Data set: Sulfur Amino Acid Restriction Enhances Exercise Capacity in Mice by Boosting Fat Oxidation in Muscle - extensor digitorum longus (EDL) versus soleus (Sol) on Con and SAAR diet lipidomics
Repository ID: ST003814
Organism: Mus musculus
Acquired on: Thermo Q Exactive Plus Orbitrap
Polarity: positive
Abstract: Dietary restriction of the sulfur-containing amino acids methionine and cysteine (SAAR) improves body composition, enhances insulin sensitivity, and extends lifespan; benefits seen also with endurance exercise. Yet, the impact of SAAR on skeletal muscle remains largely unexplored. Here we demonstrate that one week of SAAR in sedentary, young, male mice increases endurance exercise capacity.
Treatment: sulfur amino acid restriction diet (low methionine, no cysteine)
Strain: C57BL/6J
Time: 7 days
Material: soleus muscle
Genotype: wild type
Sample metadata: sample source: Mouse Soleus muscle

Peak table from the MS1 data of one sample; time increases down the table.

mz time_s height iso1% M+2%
991.671 502 2.2e6 53 -
399.357 502 1.6e6 21 -
571.236 502 7.2e5 - -
397.294 502 5.5e5 - -
496.692 502 4.3e5 - -
473.344 502 3.9e5 - -
402.321 502 3.8e5 - -
414.357 503 2.3e6 28 -
297.242 503 1.8e6 18 -
414.321 503 1.3e6 - -
314.268 503 5.8e5 - -
419.276 503 5.4e5 - -
534.295 503 4.6e5 - -
334.294 503 4.6e5 - -
495.986 503 3.6e5 - -
614.483 505 1.4e6 32 -
475.297 505 1.0e6 - -
476.373 505 9.8e5 - -
538.313 505 6.9e5 - -
293.283 505 6.2e5 - -
409.367 505 3.4e5 - -
425.361 505 3.2e5 - -
492.324 505 3.2e5 - -
333.276 506 2.3e6 21 -
285.184 506 1.6e6 21 -
430.388 506 8.2e5 - -
410.398 506 6.4e5 - -
275.273 506 6.2e5 - -
356.352 506 4.5e5 - -
386.305 506 4.4e5 - -
788.608 506 3.7e5 - -
472.399 506 3.6e5 - -
298.346 506 3.4e5 - -
637.516 506 3.4e5 - -
622.370 507 1.2e6 31 -
632.391 507 7.9e5 36 -
490.316 507 5.2e5 - -
270.315 507 4.4e5 - -
371.362 507 4.2e5 - -
777.543 507 3.2e5 112 -
369.383 509 1.4e6 29 -
606.376 509 9.1e5 39 -
291.195 509 7.4e5 - -
400.378 509 7.0e5 - -
666.433 509 4.8e5 41 -
449.362 509 4.4e5 - -
622.407 509 3.9e5 - -
445.305 509 3.8e5 - -
570.457 510 1.6e6 29 -
426.393 510 1.1e6 34 -
370.294 510 7.4e5 - -
341.247 510 6.2e5 - -
407.336 510 5.2e5 - -
624.387 510 4.8e5 - -
308.197 510 3.8e5 - -
608.392 510 3.7e5 - -
375.250 510 3.7e5 - -
755.530 510 3.5e5 88 -
496.399 510 3.2e5 - -
646.407 512 7.5e5 35 -
336.325 512 7.0e5 - -
429.318 512 5.2e5 - -
733.517 512 3.8e5 59 -
476.299 512 3.3e5 - -
323.198 513 3.2e6 23 -
313.215 513 2.8e6 22 -
468.441 513 2.4e6 28 -
363.286 513 2.3e6 20 -
363.325 513 1.7e6 23 -
454.425 513 1.7e6 32 -
398.362 513 1.4e6 23 -
480.441 513 1.3e6 33 -
403.317 513 1.3e6 22 -
706.452 513 1.1e6 44 -
383.351 513 7.9e5 - -
540.366 513 5.4e5 - -
330.242 513 5.3e5 - -
496.435 513 5.3e5 - -
884.527 513 3.8e5 - -
717.613 513 3.7e5 - -
544.337 514 1.9e6 - -
482.456 514 9.1e5 34 -
305.282 514 6.5e5 - -
372.229 516 2.8e6 19 30
269.190 516 2.6e6 20 -
440.373 516 9.4e5 28 -
393.336 516 7.0e5 26 -
564.329 516 4.1e5 - -
711.504 516 3.9e5 64 -
271.241 517 2.9e6 25 -
363.310 517 2.2e6 20 -
526.431 517 2.0e6 32 -
400.320 517 1.3e6 27 -
265.195 517 9.8e5 22 -
385.292 517 8.1e5 - -
310.237 517 7.5e5 - -
346.273 517 6.2e5 - -
330.248 517 6.2e5 - -
453.393 517 5.8e5 - -
345.239 517 4.5e5 - -
633.485 517 4.4e5 - -
490.248 517 4.1e5 - -
380.336 519 1.9e6 - -
253.195 519 9.9e5 22 -
465.393 519 5.5e5 - -
468.404 519 5.5e5 - -
433.328 519 4.6e5 - -
463.377 519 3.3e5 - -
451.377 520 8.7e5 31 -
482.419 520 8.0e5 26 -
902.538 520 6.9e5 55 -
510.451 520 6.1e5 - -
437.362 520 5.2e5 30 -
411.346 520 4.8e5 - -
552.498 520 4.3e5 - -
667.478 520 3.6e5 100 -
329.244 521 3.0e6 - -
406.367 521 2.2e6 28 -
325.309 521 1.2e6 23 -
538.483 521 9.1e5 34 -
690.457 521 7.3e5 42 -
500.430 521 5.1e5 - -
428.279 521 4.0e5 - -
570.472 521 3.4e5 - -
397.367 521 3.2e5 - -
416.336 523 1.9e6 20 -
480.344 523 1.8e6 22 -
253.252 523 1.7e6 - -
394.367 523 1.4e6 25 -
482.360 523 1.3e6 21 -
380.352 523 1.1e6 25 -
344.315 523 1.1e6 - -
480.308 523 1.0e6 28 -
498.415 523 6.4e5 32 -
273.257 523 4.0e5 - -
716.551 523 3.3e5 - -
482.405 524 2.4e6 24 -
650.438 524 5.4e5 44 -
327.289 524 4.3e5 - -
886.543 524 4.1e5 - -
645.465 524 4.0e5 77 -
299.258 526 2.5e6 22 -
439.377 526 2.3e6 27 -
510.355 526 1.8e6 28 -
456.404 526 1.4e6 31 -
461.360 526 7.0e5 28 -
587.232 526 4.1e5 - -
319.284 527 2.4e6 18 -
341.266 527 1.3e6 18 21
336.310 527 4.4e5 - -
322.243 528 7.4e5 - -
293.208 528 6.7e5 - -
672.525 528 5.9e5 36 -
450.355 528 5.5e5 - -
433.365 528 4.5e5 - -
285.161 528 4.2e5 - -
623.452 528 3.6e5 66 -
369.336 528 3.5e5 - -
334.237 530 1.9e6 19 -
352.320 530 1.5e6 22 -
393.372 530 1.2e6 25 -
355.281 530 7.8e5 - -
395.351 530 6.6e5 35 -
375.361 530 5.7e5 - -
350.326 530 5.1e5 - -
962.560 530 4.1e5 51 -
952.502 530 3.5e5 - -
601.439 530 3.3e5 79 -
631.469 531 1.3e6 41 -
333.299 531 1.2e6 22 -
293.174 531 8.6e5 - -
672.422 531 5.4e5 38 -
526.446 531 4.9e5 37 -
276.172 531 4.8e5 - -
443.334 531 4.0e5 - -
438.378 533 2.5e6 - -
438.297 533 2.0e6 25 -
350.198 533 1.9e6 - -
628.499 533 8.2e5 29 -
664.418 533 6.3e5 36 -
388.105 533 5.3e5 - -
384.383 533 4.7e5 - -
385.378 533 4.3e5 - -
409.367 534 1.5e6 31 -
322.167 534 1.2e6 18 -
407.351 534 6.9e5 30 -
391.356 534 6.3e5 28 -
377.232 534 4.4e5 - -
556.456 534 3.6e5 - -
337.252 535 9.8e5 28 -
426.393 535 8.1e5 - -
377.185 535 3.5e5 - -
593.385 535 3.2e5 - -
355.262 537 8.3e5 25 -
337.191 537 7.3e5 - -
333.278 537 7.3e5 - -
275.258 537 3.7e5 - -
704.449 537 3.3e5 - -
624.387 538 5.2e5 35 -
323.294 540 2.9e6 22 -
